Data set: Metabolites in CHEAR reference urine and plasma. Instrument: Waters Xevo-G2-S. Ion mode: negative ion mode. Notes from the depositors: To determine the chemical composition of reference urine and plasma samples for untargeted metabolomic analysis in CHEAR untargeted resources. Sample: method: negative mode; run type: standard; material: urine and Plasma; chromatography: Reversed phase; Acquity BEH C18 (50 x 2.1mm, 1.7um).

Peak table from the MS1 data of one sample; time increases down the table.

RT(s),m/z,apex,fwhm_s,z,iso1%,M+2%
65,601.032,1.8e3,20,-,-,-
65,256.994,1.6e3,8,-,-,-
65,845.030,1.5e3,18,-,-,-
65,365.014,1.5e3,12,-,-,-
65,571.015,1.4e3,8,-,-,-
65,555.002,1.4e3,9,-,-,-
65,625.025,1.4e3,9,-,-,-
65,459.020,1.4e3,11,-,-,-
66,357.007,2.4e3,5,-,-,-
66,425.015,2.0e3,10,-,-,-
66,344.993,1.9e3,14,-,-,-
66,432.997,1.8e3,8,-,-,-
66,487.004,1.8e3,6,-,-,-
66,280.986,1.7e3,13,-,-,-
66,304.984,1.7e3,7,-,-,-
66,416.994,1.6e3,18,-,-,-
66,549.036,1.6e3,11,-,-,-
66,715.035,1.6e3,20,-,-,-
66,593.004,1.6e3,25,-,-,-
66,564.996,1.6e3,11,-,-,-
66,234.999,1.5e3,5,-,-,-
66,245.000,1.5e3,7,-,-,-
66,406.986,1.4e3,8,-,-,-
67,281.003,1.9e3,22,-,-,-
67,777.051,1.7e3,12,-,-,-
67,386.986,1.6e3,13,-,-,-
67,423.018,1.5e3,7,-,-,-
67,263.003,1.5e3,4,-,-,-
67,544.996,1.5e3,8,-,-,-
67,861.047,1.4e3,9,-,-,-
68,371.001,2.2e3,8,-,-,-
68,226.998,1.7e3,23,-,-,-
68,455.003,1.7e3,9,-,-,-
68,337.004,1.7e3,22,-,-,-
68,485.005,1.7e3,6,-,-,-
68,386.999,1.7e3,12,-,-,-
68,577.022,1.7e3,7,-,-,-
68,713.017,1.6e3,8,-,-,-
69,441.002,2.1e3,7,-,-,-
69,242.995,1.9e3,11,-,-,-
69,603.035,1.9e3,10,-,-,-
69,361.012,1.9e3,31,-,-,-
69,345.010,1.9e3,10,-,-,-
69,663.037,1.8e3,9,-,-,-
69,348.992,1.6e3,8,-,-,-
69,895.043,1.5e3,6,-,-,-
69,380.984,1.4e3,9,-,-,-
69,753.019,1.4e3,11,-,-,-
70,356.998,3.1e3,11,-,-,-
70,236.995,2.2e3,10,-,-,-
70,359.001,2.2e3,10,-,-,-
70,297.004,1.9e3,9,-,-,-
70,483.008,1.7e3,11,-,-,-
70,266.987,1.6e3,10,-,-,-
70,449.021,1.6e3,11,-,-,-
70,322.989,1.6e3,16,-,-,-
70,737.032,1.5e3,14,-,-,-
70,475.020,1.5e3,8,-,-,-
70,775.045,1.4e3,11,-,-,-
70,767.052,1.4e3,6,-,-,-
70,224.998,1.4e3,8,-,-,-
70,542.996,1.4e3,12,-,-,-
70,557.004,1.4e3,22,-,-,-
71,284.999,2.4e3,8,-,-,-
71,433.009,2.4e3,17,-,-,-
71,511.010,2.2e3,16,-,-,-
71,639.027,2.1e3,8,-,-,-
71,307.001,2.0e3,11,-,-,-
71,825.056,1.9e3,7,-,-,-
71,332.996,1.8e3,10,-,-,-
71,753.044,1.8e3,13,-,-,-
71,435.015,1.7e3,11,-,-,-
71,649.019,1.6e3,7,-,-,-
71,273.015,1.5e3,6,-,-,-
71,757.013,1.5e3,10,-,-,-
71,411.006,1.5e3,19,-,-,-
71,677.035,1.4e3,11,-,-,-
71,907.053,1.4e3,20,-,-,-
72,316.981,2.0e3,9,-,-,-
72,452.992,1.9e3,7,-,-,-
72,474.995,1.8e3,34,-,-,-
72,276.994,1.7e3,6,-,-,-
72,231.006,1.6e3,12,-,-,-
72,589.013,1.5e3,12,-,-,-
73,423.013,2.4e3,8,-,-,-
73,341.011,2.3e3,11,-,-,-
73,777.037,2.2e3,13,-,-,-
73,517.012,2.1e3,27,-,-,-
73,505.002,2.1e3,8,-,-,-
73,445.017,2.0e3,9,-,-,-
73,395.008,1.8e3,7,-,-,-
73,617.030,1.8e3,6,-,-,-
73,539.003,1.8e3,10,-,-,-
73,282.988,1.7e3,16,-,-,-
73,355.020,1.7e3,10,-,-,-
73,889.045,1.5e3,13,-,-,-
73,377.005,1.5e3,10,-,-,-
73,521.012,1.5e3,21,-,-,-
73,815.044,1.5e3,12,-,-,-
73,106.041,1.4e3,33,-,-,-
